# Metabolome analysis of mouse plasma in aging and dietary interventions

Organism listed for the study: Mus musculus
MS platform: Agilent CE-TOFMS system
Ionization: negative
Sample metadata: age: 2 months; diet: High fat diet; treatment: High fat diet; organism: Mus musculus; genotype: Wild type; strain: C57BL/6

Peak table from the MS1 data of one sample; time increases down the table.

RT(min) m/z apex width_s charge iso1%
11.24 60.745 3.1e3 5 - -
11.25 60.944 2.6e3 4 - -
11.25 61.213 2.3e3 5 - -
11.25 62.964 1.6e3 9 - -
11.26 121.374 2.1e3 9 - -
11.27 60.166 7.5e3 11 - -
11.27 58.972 4.7e3 9 - -
11.27 58.616 3.7e3 5 - -
11.27 129.966 2.1e3 5 - -
11.28 120.805 2.9e3 7 - -
11.28 122.046 2.7e3 7 - -
11.28 124.040 2.0e3 5 - -
11.30 60.184 6.8e3 4 - -
11.30 60.528 3.9e3 7 - -
11.30 61.267 2.2e3 9 - -
11.31 59.878 8.6e3 5 - -
11.31 59.896 8.6e3 3 - -
11.31 131.036 3.1e3 3 - -
11.31 118.767 1.8e3 9 - -
11.31 91.035 1.5e3 5 - -
11.32 59.913 8.2e3 3 - -
11.32 60.437 4.6e3 9 - -
11.33 61.427 2.0e3 8 - -
11.34 120.173 8.0e3 13 - -
11.35 58.901 4.1e3 5 - -
11.35 194.983 1.5e3 4 - -
11.36 77.024 2.4e3 7 - -
11.36 61.627 1.7e3 5 - -
11.36 75.983 1.6e3 7 - -
11.37 92.131 8.2e3 26 - -
11.37 58.758 4.3e3 7 - -
11.37 61.299 2.3e3 5 - -
11.37 92.531 1.6e3 4 - -
11.40 120.383 4.8e3 7 - -
11.40 121.836 1.6e3 4 - -
11.41 92.313 2.6e3 5 - -
11.41 124.035 2.1e3 5 - -
11.42 60.845 2.8e3 7 - -
11.42 92.336 2.5e3 9 - -
11.42 75.980 2.1e3 67 - -
